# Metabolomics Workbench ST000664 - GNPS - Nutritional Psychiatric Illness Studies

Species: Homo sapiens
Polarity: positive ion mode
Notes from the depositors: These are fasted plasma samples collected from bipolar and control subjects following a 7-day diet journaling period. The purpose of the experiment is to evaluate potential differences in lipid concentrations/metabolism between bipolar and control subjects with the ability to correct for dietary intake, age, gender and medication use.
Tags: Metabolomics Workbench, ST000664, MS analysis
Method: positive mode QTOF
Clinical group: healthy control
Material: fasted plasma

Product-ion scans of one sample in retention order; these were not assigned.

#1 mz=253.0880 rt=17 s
195.0238 999
116.9608 578
59.0590 349
134.9704 46
152.9803 22
88.9317 21

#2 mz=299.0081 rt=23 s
135.0028 999
239.0006 468
217.0188 426
299.0090 381
186.9997 143
217.0841 93
130.9393 86
243.0576 35
217.1078 28
239.0981 26

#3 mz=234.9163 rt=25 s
136.9417 999
179.1107 24

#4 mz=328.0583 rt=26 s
328.0607 999
311.1860 128
237.1112 103
209.1200 96
311.2279 68
293.1738 40
181.1259 31
255.1205 25
310.1073 20
267.9720 19
191.1045 16
153.0522 14
293.2142 10
265.1741 9
245.9619 9

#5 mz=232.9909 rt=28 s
232.9921 999
205.1209 94
150.9771 85
160.1087 25
147.0930 24
205.1337 19
187.1113 18
135.0780 15
129.0754 15

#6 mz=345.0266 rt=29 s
328.0862 999
262.9814 960
301.0257 776
136.9768 663
258.9227 360
300.9925 336
104.9899 244
257.0344 239
136.9405 202
213.0426 174
181.0186 160
262.8951 145
263.0096 145
59.0623 126
144.9259 72
180.9759 40

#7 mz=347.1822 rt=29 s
347.1814 999
303.0383 170
285.0257 103
289.1180 81
185.0440 66
302.9663 64
59.0631 60
195.0295 42
265.1425 30
116.9676 26
115.1355 26
189.0827 25
98.9785 24
156.1405 23
312.1925 22
286.0011 21
127.0204 21
121.0607 20
116.1292 20
62.9867 19
229.9970 18
220.9776 18

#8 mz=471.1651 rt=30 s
471.1704 999
325.1200 174
59.0621 135
429.1638 119
299.1341 70
411.1595 66
371.1500 56
281.1346 52
299.1489 38
326.1183 35
411.1299 33
323.1375 29
297.1333 28
371.1772 27
217.0227 27
351.1775 25
224.0989 24
277.0835 23
327.1426 22
232.9877 19
351.1298 19
393.1435 16

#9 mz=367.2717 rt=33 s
367.2742 999
284.2005 173
310.2226 120
324.2330 82
199.1024 23
332.2336 23
59.0633 22
306.9990 22
149.0185 20
307.1190 15
59.0516 14
239.1249 13
195.0433 12
315.2313 7
263.0189 7

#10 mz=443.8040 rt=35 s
399.1690 999
426.3224 403
376.2713 273
355.1181 221
426.2991 193
408.3066 189
401.9745 188
176.1339 155
399.1414 94
175.1323 93
355.1055 88
341.1094 87
227.0741 71
118.0959 25

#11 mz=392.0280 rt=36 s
376.2582 999
302.1784 219
375.2425 183
150.0336 155
195.0363 147
375.1946 122
113.0560 117
377.2573 102
149.0205 96
331.9608 86
271.9374 78
85.0297 73
332.0392 57
167.9903 41
149.0264 39
123.1181 35

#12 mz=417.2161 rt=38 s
417.2166 999
119.0844 315
120.0887 239
195.0415 49
378.2575 39
136.0793 38
357.1669 38
121.0970 31
116.9646 22
294.9397 17
284.1761 17
133.0616 12
125.0932 11
121.0868 11
118.0708 11
378.2973 10

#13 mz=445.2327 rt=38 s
445.2346 999
59.0629 603
271.2066 77
253.1951 34

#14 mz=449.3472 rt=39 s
449.3474 999
376.2630 270
74.0976 187
388.1927 84
337.0235 59
195.0262 40
292.2010 36
302.1769 34
393.0826 28
376.2383 27
432.3321 15
376.2831 14
376.2936 14
133.0640 12
105.0700 11
59.0676 11
302.1898 6

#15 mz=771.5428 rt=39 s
378.2646 999
377.2623 949
394.2912 498
395.2921 490
376.2601 431
379.2674 355
771.5475 350
396.2958 258
393.2864 239
754.5219 192
394.0486 46
395.7392 37
357.2828 29
357.1811 21

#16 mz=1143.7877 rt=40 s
393.2867 999
768.5389 807
376.2601 541
751.5121 290
1143.7911 204

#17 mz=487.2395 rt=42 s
487.2447 999
59.0612 308
100.1105 124
427.0104 105
195.0376 100
452.3387 65
111.0907 43
406.3497 41
112.0885 11
101.1165 10

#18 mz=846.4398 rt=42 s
415.2117 999
432.2359 580
846.4447 241
119.0865 108
281.1381 64
135.0804 39
397.1964 30
376.2512 27
295.1188 25

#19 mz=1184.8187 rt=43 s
434.3129 999
809.5660 284
1184.8209 144

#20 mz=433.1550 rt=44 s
416.2148 999
119.0853 383
120.0883 235
135.0802 168
136.0840 100
282.1419 83
433.1540 66
281.1383 42
107.0857 35
398.2056 21
129.0535 21

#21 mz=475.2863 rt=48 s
376.2593 999
100.1125 100
59.0626 82
458.2269 39
363.1690 36
302.1873 31
307.1103 28
419.2285 23
414.9482 21

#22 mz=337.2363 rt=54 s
337.2361 999
279.0947 176
277.0156 71
201.0464 60
59.0642 55
216.9474 52
147.0630 24
245.0884 24
203.1464 14
198.9590 7
127.0355 6

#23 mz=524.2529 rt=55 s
451.1640 999
395.1017 185
331.1324 115
524.2546 100
387.1929 70
433.1534 68
377.0914 60
507.2163 57

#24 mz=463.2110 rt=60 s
463.2101 999
59.0631 216
403.1378 23
376.2543 20
195.0343 19
399.3101 16
445.3208 16
341.0336 15
256.9622 13
430.1083 13
223.0577 12
445.3368 9
239.1250 6

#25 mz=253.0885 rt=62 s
195.0356 999
116.9677 696
59.0626 394
253.0894 86
134.9791 69
152.9879 35
114.9521 29
88.9362 20

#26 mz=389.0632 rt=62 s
195.0350 999
116.9678 312
371.0551 238
389.0645 99
134.9794 52
316.1410 46
372.2077 44
329.0086 27

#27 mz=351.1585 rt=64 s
277.0859 999
193.0650 485
351.1601 294
259.0717 208
231.0767 124
319.2177 111
233.0618 103
232.9811 85
295.1023 82
149.0227 80
133.0285 65
221.0933 61
207.0869 46
259.0870 43
249.0956 42
221.0667 39
293.0064 36
230.9718 32
277.1120 29
332.8791 29
165.0741 27
250.9915 25

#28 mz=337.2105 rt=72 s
59.0626 999
337.2128 250
279.0922 122
201.0457 47
256.9651 33
277.1143 21

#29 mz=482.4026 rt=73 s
184.0726 999
482.4073 944
283.1748 592
465.3690 456
447.3458 336
429.3438 225
449.3013 202
429.0899 183
401.3381 157
133.0887 127
89.0605 119
429.3246 113
281.0572 80
288.2607 69
279.2350 68
258.1113 66
347.2485 63
419.3608 63
448.3126 58
177.1094 54
390.2463 54
100.1106 51

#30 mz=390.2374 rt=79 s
390.2377 999
306.1826 295
195.0367 286
196.0407 280
372.0620 114
116.9675 96
57.0725 71
222.1212 69
349.0654 60
117.9717 56
306.1647 47
373.2723 36
134.9742 35
355.2850 35
329.9644 33
307.1682 32
362.2555 26
373.2177 18
355.2477 17
153.9948 17
332.2758 17
306.2047 16
